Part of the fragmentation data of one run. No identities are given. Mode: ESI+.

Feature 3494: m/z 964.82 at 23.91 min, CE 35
m/z, Relative (%)
324.61, 100

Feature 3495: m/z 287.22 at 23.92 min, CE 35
m/z, Relative (%)
175.15, 18
186.93, 12
199.18, 48
224.98, 47
241.18, 32
241.84, 29
243.23, 32
245.66, 67
269.15, 100
269.93, 11

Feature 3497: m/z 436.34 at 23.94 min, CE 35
m/z, Relative (%)
330.91, 4
368.71, 5
391.01, 100
391.61, 3
416.04, 3
417.68, 4
418.86, 3
430.04, 3

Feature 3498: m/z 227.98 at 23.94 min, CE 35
m/z, Relative (%)
127.29, 2
186.96, 100
209.17, 6
210.16, 7

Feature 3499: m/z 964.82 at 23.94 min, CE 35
m/z, Relative (%)
284.61, 86
480.66, 100
570.15, 30
805.00, 96

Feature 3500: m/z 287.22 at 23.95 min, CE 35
m/z, Relative (%)
86.39, 40
111.20, 24
161.05, 28
175.00, 30
199.12, 41
223.91, 30
224.97, 24
239.85, 37
269.05, 100
270.17, 52

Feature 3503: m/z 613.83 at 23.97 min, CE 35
m/z, Relative (%)
213.21, 100

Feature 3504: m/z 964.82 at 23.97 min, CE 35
m/z, Relative (%)
588.57, 21
908.56, 9
947.00, 100

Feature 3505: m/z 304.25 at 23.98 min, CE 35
m/z, Relative (%)
242.17, 7
258.96, 24
262.86, 22
263.83, 51
266.18, 13
275.69, 11
280.71, 14
283.34, 10
284.67, 8
286.85, 100

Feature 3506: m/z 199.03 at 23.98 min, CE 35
m/z, Relative (%)
81.08, 24
94.98, 34
97.24, 25
106.92, 14
110.98, 22
121.05, 17
124.83, 100
158.05, 82
181.06, 84
182.82, 19

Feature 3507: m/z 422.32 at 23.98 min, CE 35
m/z, Relative (%)
109.31, 3
199.87, 8
206.97, 4
323.99, 4
377.16, 10
390.89, 100
404.21, 5

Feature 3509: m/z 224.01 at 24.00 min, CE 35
m/z, Relative (%)
164.80, 3
175.01, 3
182.83, 100
195.94, 7
200.64, 3
204.34, 3
207.13, 30
208.18, 10

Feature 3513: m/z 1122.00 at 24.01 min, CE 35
m/z, Relative (%)
376.53, 51
387.06, 55
766.09, 25
778.08, 68
779.17, 89
791.30, 29
877.86, 58
891.36, 78
990.10, 100
1121.98, 79

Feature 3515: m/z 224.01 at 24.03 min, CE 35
m/z, Relative (%)
177.68, 7
179.50, 8
182.84, 100
193.22, 11
200.65, 11
205.56, 3
206.65, 17
207.29, 35
208.12, 3

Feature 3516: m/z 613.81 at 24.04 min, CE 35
m/z, Relative (%)
535.65, 100

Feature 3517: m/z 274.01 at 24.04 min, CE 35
m/z, Relative (%)
148.08, 56
185.73, 35
189.37, 20
214.85, 15
217.18, 27
217.97, 60
233.05, 23
250.77, 27
256.20, 100

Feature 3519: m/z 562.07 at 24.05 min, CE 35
m/z, Relative (%)
525.88, 45
543.91, 100

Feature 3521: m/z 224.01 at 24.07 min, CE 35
m/z, Relative (%)
75.24, 6
181.16, 3
182.98, 100
193.25, 11
195.19, 2
196.03, 19
206.04, 6
207.18, 51
208.07, 6
224.00, 7

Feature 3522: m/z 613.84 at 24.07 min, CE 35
m/z, Relative (%)
557.28, 55
558.83, 44
567.12, 20
577.67, 100

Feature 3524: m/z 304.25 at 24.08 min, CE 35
m/z, Relative (%)
216.21, 16
227.19, 14
258.49, 17
263.06, 48
263.81, 50
276.75, 22
281.47, 14
283.62, 23
285.99, 31
287.10, 100

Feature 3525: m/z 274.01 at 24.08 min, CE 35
m/z, Relative (%)
122.88, 16
133.12, 40
185.93, 37
214.85, 100
227.98, 54
232.70, 61
255.29, 92

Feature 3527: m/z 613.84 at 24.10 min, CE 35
m/z, Relative (%)
567.82, 95
593.68, 100
598.84, 85

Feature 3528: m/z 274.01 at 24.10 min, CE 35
m/z, Relative (%)
147.10, 22
173.34, 39
189.44, 30
227.33, 100
230.09, 74
233.14, 86
242.99, 21
256.08, 22

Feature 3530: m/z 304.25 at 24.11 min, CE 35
m/z, Relative (%)
111.10, 15
262.91, 46
280.94, 16
286.71, 100

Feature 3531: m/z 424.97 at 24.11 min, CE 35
m/z, Relative (%)
189.10, 100

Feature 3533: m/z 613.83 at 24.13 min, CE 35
m/z, Relative (%)
391.10, 100

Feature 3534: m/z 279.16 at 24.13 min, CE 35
m/z, Relative (%)
149.03, 5
166.96, 10
203.09, 4
204.23, 22
204.89, 100
205.52, 2
234.73, 2
237.92, 4
261.12, 8
279.36, 5

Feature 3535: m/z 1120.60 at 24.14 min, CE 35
m/z, Relative (%)
693.58, 100

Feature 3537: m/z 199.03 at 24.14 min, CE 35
m/z, Relative (%)
83.00, 45
92.98, 27
101.85, 22
108.02, 23
110.95, 24
125.13, 16
157.93, 100
163.10, 20
180.09, 27
181.00, 18

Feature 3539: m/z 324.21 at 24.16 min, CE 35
m/z, Relative (%)
212.10, 2
268.20, 100

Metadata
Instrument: LTQ-FT (Thermo Fisher Scientific)
This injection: blank injection
Project: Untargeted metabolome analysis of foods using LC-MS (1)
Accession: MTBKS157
